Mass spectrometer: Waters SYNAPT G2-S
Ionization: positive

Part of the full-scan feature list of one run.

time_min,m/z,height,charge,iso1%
8.82,176.872,2.8e2,-,-
8.82,376.350,2.5e2,-,-
8.86,488.196,2.2e2,-,-
8.87,692.588,3.0e2,-,-
8.87,551.621,2.7e2,-,-
8.87,186.104,2.3e2,-,-
8.90,772.344,2.6e2,-,-
8.90,659.222,2.3e2,-,-
8.92,355.362,5.0e2,-,-
8.92,355.064,4.8e2,-,-
8.92,404.204,2.7e2,-,-
8.94,129.100,3.9e2,-,-
8.94,324.177,3.8e2,-,-
8.94,283.083,3.1e2,-,-
8.94,386.142,3.1e2,-,-
8.94,544.161,2.9e2,-,-
8.94,744.562,2.6e2,-,-
8.94,472.442,2.5e2,-,-
8.95,330.094,4.8e2,-,-
8.95,814.588,4.3e2,-,-
8.95,377.094,3.4e2,-,-
8.95,765.502,3.2e2,-,-
8.95,258.075,3.2e2,-,-
8.95,230.136,3.0e2,-,-
8.95,345.093,2.9e2,-,-
8.95,186.071,2.7e2,-,-
8.95,615.198,2.3e2,-,-
8.95,831.294,2.3e2,-,-
8.97,471.176,4.2e2,-,-
8.97,401.210,4.1e2,-,-
8.97,269.298,3.7e2,-,-
8.97,516.533,3.7e2,-,-
8.97,199.177,3.5e2,-,-
8.97,429.082,2.6e2,-,-
8.97,800.610,2.6e2,-,-
8.97,572.224,2.5e2,-,-
8.97,420.234,2.4e2,-,-
8.97,242.280,2.3e2,-,-
8.99,739.613,4.7e2,-,-
8.99,447.128,4.0e2,-,-
8.99,400.136,3.9e2,-,-
8.99,354.278,2.9e2,-,-
8.99,603.270,2.9e2,-,-
8.99,286.306,2.7e2,-,-
8.99,460.470,2.7e2,-,-
9.00,346.066,5.3e2,-,-
9.00,422.188,4.0e2,-,-
9.00,630.268,3.6e2,-,-
9.00,600.455,3.4e2,-,-
9.00,303.062,3.1e2,-,-
9.00,526.421,3.0e2,-,-
9.00,512.408,2.4e2,-,-
9.00,588.199,2.4e2,-,-
9.00,361.083,2.3e2,-,-
9.02,557.213,4.7e2,-,-
9.02,643.247,4.6e2,-,-
9.02,332.108,3.9e2,-,-
9.02,276.102,3.7e2,-,-
9.02,417.103,3.7e2,-,-
9.02,395.188,3.5e2,-,-
9.02,196.865,3.5e2,-,-
9.02,376.089,3.5e2,-,-
9.02,792.651,3.4e2,1,80
9.02,419.119,3.2e2,-,-
9.02,400.132,3.2e2,-,-
9.02,371.117,2.6e2,-,-
9.02,614.171,2.6e2,-,-
9.02,303.099,2.4e2,-,-
9.02,212.839,2.2e2,-,-
9.04,352.209,5.4e2,-,-
9.04,792.659,4.6e2,1,59
9.04,146.079,4.4e2,-,-
9.04,152.054,4.4e2,-,-
9.04,185.077,4.1e2,-,-
9.04,296.289,4.1e2,-,-
9.04,303.082,3.6e2,-,-
9.04,532.235,3.4e2,-,-
9.04,311.127,3.2e2,-,-
9.04,228.086,3.1e2,-,-
9.04,390.161,3.0e2,-,-
9.04,332.052,2.9e2,-,-
9.04,322.162,2.8e2,-,-
9.04,325.144,2.8e2,-,-
9.04,351.151,2.7e2,-,-
9.04,800.232,2.6e2,-,-
9.04,454.150,2.6e2,-,-
9.04,724.327,2.4e2,-,-
9.04,535.229,2.4e2,-,-
9.06,155.068,5.3e2,-,-
9.06,399.243,5.1e2,-,-
9.06,166.084,4.9e2,-,-
9.06,304.080,4.7e2,-,-
9.06,135.078,4.6e2,-,-
9.06,361.138,4.5e2,-,-
9.06,300.210,3.9e2,-,-
9.06,705.600,3.7e2,-,-
9.06,127.030,3.6e2,-,-
9.06,277.114,3.5e2,-,-
9.06,461.198,3.5e2,-,-
9.06,417.160,3.4e2,-,-
9.06,397.135,3.3e2,-,-
9.06,185.060,3.2e2,-,-
9.06,464.222,3.1e2,-,-
9.06,152.068,2.8e2,-,-
9.06,260.090,2.8e2,-,-
9.06,488.197,2.8e2,-,-
9.06,328.351,2.7e2,-,-
9.06,468.379,2.7e2,-,-
9.06,172.040,2.7e2,-,-
9.06,320.109,2.7e2,-,-
9.06,166.069,2.5e2,-,-
9.06,701.308,2.5e2,-,-
9.06,345.145,2.4e2,-,-
9.06,644.483,2.4e2,-,-
9.06,307.123,2.3e2,-,-
9.06,709.633,2.3e2,-,-
9.06,422.464,2.3e2,-,-
9.06,209.168,2.2e2,-,-
9.07,127.073,5.3e2,-,-
9.07,194.150,4.7e2,-,-
9.07,363.155,4.2e2,-,-
9.07,435.173,4.2e2,-,-
9.07,402.117,4.1e2,-,-
9.07,122.079,4.1e2,-,-
9.07,338.156,4.0e2,-,-
9.07,192.885,3.5e2,-,-
9.07,261.073,3.4e2,-,-
9.07,128.069,3.3e2,-,-
9.07,268.259,3.3e2,-,-
9.07,482.395,3.2e2,-,-
9.07,194.884,3.1e2,-,-
9.07,332.179,2.9e2,-,-
9.07,286.067,2.5e2,-,-
9.07,144.980,2.4e2,-,-
9.07,638.294,2.4e2,-,-
9.07,233.911,2.4e2,-,-
9.07,255.086,2.4e2,-,-
9.07,361.066,2.3e2,-,-
9.07,294.138,2.3e2,-,-
9.07,252.139,2.3e2,-,-
9.07,712.595,2.2e2,-,-
9.09,360.082,5.1e2,-,-
9.09,377.089,5.0e2,-,-
9.09,213.070,5.0e2,-,-
9.09,344.108,4.9e2,-,-
9.09,300.109,4.9e2,-,-
9.09,454.155,4.4e2,-,-
9.09,209.150,4.3e2,-,-
9.09,330.091,3.8e2,-,-
9.09,707.582,3.7e2,1,73
9.09,403.140,3.7e2,-,-
9.09,387.090,3.6e2,-,-
9.09,104.069,3.1e2,-,-
9.09,815.311,3.0e2,-,-
9.09,517.162,2.6e2,-,-
9.09,348.084,2.4e2,-,-
9.11,501.189,4.2e2,-,-
9.11,360.116,4.1e2,-,-
9.11,324.181,4.0e2,-,-
9.11,318.072,3.8e2,-,-
9.11,614.474,3.3e2,-,-
9.11,173.076,3.2e2,-,-
9.11,470.129,2.8e2,-,-
9.11,746.550,2.7e2,-,-
9.11,415.029,2.5e2,-,-
9.12,355.362,4.8e2,-,-
9.12,258.275,4.1e2,-,-
9.12,389.390,3.8e2,-,-
9.12,799.236,3.5e2,-,-
9.12,528.505,3.3e2,-,-
9.12,530.515,2.9e2,-,-
9.12,448.125,2.6e2,-,-
9.12,374.335,2.5e2,-,-
9.12,322.341,2.5e2,-,-
9.14,212.235,4.7e2,-,-
9.14,763.203,4.1e2,-,-
9.14,573.184,4.0e2,-,-
9.14,528.189,2.8e2,-,-
9.14,186.071,2.4e2,-,-
9.14,190.140,2.4e2,-,-
9.14,175.130,2.3e2,-,-
9.19,835.211,4.5e2,-,-
9.24,294.171,4.7e2,-,-
9.26,762.192,2.7e2,-,-
9.27,199.177,2.4e2,-,-
9.27,815.591,2.3e2,-,-
9.31,744.545,3.5e2,-,-
9.31,530.519,2.6e2,-,-
9.32,745.254,2.4e2,-,-
9.34,537.158,2.7e2,-,-
9.36,316.079,4.5e2,-,-
9.36,308.181,3.4e2,-,-
9.36,377.092,2.9e2,-,-
9.36,122.079,2.7e2,-,-
9.36,212.838,2.6e2,-,-
9.36,431.156,2.4e2,-,-
9.36,373.133,2.4e2,-,-
9.36,348.064,2.3e2,-,-
9.36,208.091,2.3e2,-,-
9.36,843.382,2.2e2,-,-
9.38,240.228,5.2e2,-,-
9.38,226.177,5.0e2,-,-
9.38,752.623,4.6e2,-,-
9.38,337.136,4.3e2,-,-
9.38,304.079,3.6e2,-,-
9.38,116.069,3.5e2,-,-
9.38,778.648,3.3e2,-,-
9.38,373.138,3.2e2,-,-
9.38,208.095,3.1e2,-,-
9.38,190.104,3.0e2,-,-
9.38,319.127,3.0e2,-,-
9.38,180.099,2.8e2,-,-
9.38,363.155,2.7e2,-,-
9.38,163.072,2.6e2,-,-
9.38,194.883,2.5e2,-,-
9.38,233.043,2.3e2,-,-
9.39,419.117,3.5e2,-,-
9.39,253.114,3.4e2,-,-
9.39,708.583,3.0e2,-,-
9.39,199.104,3.0e2,-,-
9.39,332.107,2.8e2,-,-
9.39,104.069,2.4e2,-,-
9.39,387.120,2.4e2,-,-
9.41,402.401,4.3e2,-,-
9.41,196.865,3.0e2,-,-
9.41,360.081,2.8e2,-,-
9.41,294.069,2.4e2,-,-
9.44,688.182,4.3e2,1,46
9.44,512.407,2.5e2,-,-
9.44,659.228,2.4e2,-,-
9.46,517.165,2.3e2,-,-
9.47,403.093,3.6e2,-,-
9.47,269.296,3.1e2,-,-
9.47,266.113,2.4e2,-,-
9.47,361.119,2.4e2,-,-
9.49,354.279,3.0e2,-,-
9.49,408.169,2.3e2,-,-
9.51,305.041,3.5e2,-,-
9.51,295.169,2.3e2,-,-
9.52,413.263,2.3e2,-,-
9.54,693.600,2.7e2,-,-
9.56,281.046,5.2e2,-,-
9.56,332.183,2.7e2,-,-
9.58,217.101,2.6e2,-,-
9.58,570.589,2.4e2,-,-
9.59,278.101,2.6e2,-,-
9.59,282.089,2.5e2,-,-
9.59,229.047,2.5e2,-,-
9.59,276.103,2.4e2,-,-
9.61,744.548,2.6e2,-,-
9.61,779.139,2.5e2,-,-
9.61,180.100,2.4e2,-,-
9.63,603.267,3.1e2,-,-
9.63,311.167,2.4e2,-,-
9.63,275.090,2.2e2,-,-
9.64,681.560,5.1e2,-,-
9.64,420.235,3.2e2,-,-
9.66,302.099,4.2e2,-,-
9.66,537.153,2.9e2,-,-
9.66,573.184,2.9e2,-,-
9.68,836.236,3.9e2,-,-
9.68,328.351,3.6e2,-,-
9.68,461.198,2.7e2,-,-
9.68,501.188,2.3e2,-,-
9.71,674.306,2.3e2,-,-
9.71,175.117,2.2e2,-,-
9.72,729.282,2.5e2,-,-
9.74,738.620,4.9e2,-,-
9.74,697.279,2.6e2,2,94
9.76,557.216,3.0e2,-,-
9.78,346.304,5.0e2,-,-
9.78,224.092,4.7e2,-,-
9.78,815.589,2.4e2,-,-
9.78,779.139,2.3e2,-,-
9.79,688.182,4.4e2,1,53
9.79,536.150,3.2e2,-,-
9.79,217.100,3.2e2,-,-
9.79,278.096,2.9e2,-,-
9.79,707.574,2.4e2,-,-
9.79,407.332,2.3e2,-,-
9.81,356.063,2.8e2,-,-
9.81,517.163,2.7e2,-,-
9.81,376.353,2.7e2,-,-
9.81,415.027,2.5e2,-,-
9.83,306.301,2.9e2,-,-
9.83,600.457,2.7e2,-,-
9.83,429.082,2.5e2,-,-
9.83,360.117,2.4e2,-,-
9.85,287.089,2.4e2,-,-
9.86,353.212,2.4e2,-,-
9.88,402.402,3.0e2,-,-
9.88,512.405,2.4e2,-,-
9.90,287.085,3.6e2,-,-
9.90,269.299,3.5e2,-,-
9.90,324.180,3.3e2,-,-
9.90,643.249,2.3e2,-,-
9.91,836.236,2.8e2,-,-
9.91,133.061,2.7e2,-,-
9.91,181.168,2.5e2,-,-
9.91,473.129,2.3e2,-,-
9.93,667.573,3.0e2,-,-
9.93,344.107,2.5e2,-,-
9.95,439.164,3.0e2,-,-
9.95,415.030,2.7e2,-,-
9.95,471.169,2.5e2,-,-
9.98,516.533,4.6e2,-,-
9.98,376.095,4.1e2,-,-
9.98,745.256,2.4e2,-,-
9.99,403.092,2.4e2,-,-
10.01,739.612,4.7e2,-,-
10.01,344.111,3.1e2,-,-
10.03,473.124,3.9e2,-,-
10.03,230.136,2.6e2,-,-
10.05,778.636,4.5e2,-,-
10.05,652.566,3.7e2,-,-
10.05,175.115,3.0e2,-,-
10.05,229.046,2.4e2,-,-
10.06,792.656,4.6e2,-,-
10.06,457.154,3.6e2,-,-
10.06,376.090,3.2e2,-,-
10.06,667.564,2.5e2,-,-
10.06,166.070,2.3e2,-,-
10.08,228.087,4.5e2,-,-
10.08,667.583,4.1e2,-,-
10.08,366.402,3.6e2,-,-
10.08,330.094,3.3e2,-,-
10.08,355.059,2.8e2,-,-
10.08,488.195,2.7e2,-,-
10.08,387.118,2.6e2,-,-
10.08,447.131,2.4e2,-,-
10.10,316.081,5.3e2,-,-
10.10,408.173,4.0e2,-,-
10.10,708.583,3.4e2,-,-
10.10,417.163,3.2e2,-,-
10.10,402.119,2.7e2,-,-
10.10,387.094,2.5e2,-,-
10.10,779.647,2.4e2,-,-
10.11,317.078,3.3e2,-,-
10.11,363.159,2.7e2,-,-
10.13,304.080,2.9e2,-,-
10.13,163.073,2.3e2,-,-
10.15,332.106,2.3e2,-,-
10.17,778.641,4.8e2,-,-
10.17,280.959,2.9e2,-,-
10.17,175.117,2.7e2,-,-
10.17,364.135,2.5e2,-,-
10.17,677.571,2.4e2,-,-
10.18,180.100,4.4e2,-,-
10.18,692.581,4.3e2,-,-
10.18,190.104,3.6e2,-,-
10.18,199.104,2.7e2,-,-
10.18,393.241,2.3e2,-,-
10.20,682.567,4.0e2,-,-
10.20,724.649,3.9e2,-,-
10.20,300.213,2.2e2,-,-
10.22,332.304,2.6e2,-,-
10.25,158.948,3.9e2,-,-
10.25,296.288,3.1e2,-,-
10.25,837.213,3.0e2,-,-
10.25,127.031,2.9e2,-,-
10.25,319.127,2.6e2,-,-
10.25,320.111,2.3e2,-,-
10.26,479.207,2.4e2,-,-
10.26,417.161,2.4e2,-,-
10.26,482.394,2.4e2,-,-
10.26,310.198,2.3e2,-,-
10.28,752.622,4.6e2,1,66
10.28,230.135,2.8e2,-,-
10.28,501.188,2.4e2,-,-
10.28,516.533,2.4e2,-,-
10.28,461.197,2.3e2,-,-
10.28,190.140,2.3e2,-,-
10.30,414.162,4.1e2,-,-
10.30,417.102,2.4e2,-,-
10.31,208.093,3.4e2,-,-
10.31,376.092,3.1e2,-,-
10.31,328.351,2.7e2,-,-
10.31,763.207,2.6e2,-,-
10.31,530.519,2.5e2,-,-
10.31,277.120,2.2e2,-,-
10.33,487.149,4.7e2,-,-
10.33,439.167,3.8e2,-,-
10.33,189.084,3.4e2,-,-
10.33,696.620,3.1e2,-,-
10.33,402.116,2.4e2,-,-
10.33,232.094,2.3e2,-,-
10.35,329.099,2.6e2,-,-
10.37,229.045,3.5e2,-,-
10.37,408.170,3.5e2,-,-
10.37,556.428,2.3e2,-,-
10.38,166.083,3.2e2,-,-
10.38,182.985,2.7e2,-,-
10.38,374.335,2.6e2,-,-
10.40,778.643,4.6e2,1,55
10.40,537.156,3.7e2,-,-
10.40,550.619,3.1e2,-,-
10.40,724.324,2.3e2,-,-
10.42,155.068,4.1e2,-,-
10.42,144.100,3.3e2,-,-
10.42,693.601,3.2e2,-,-
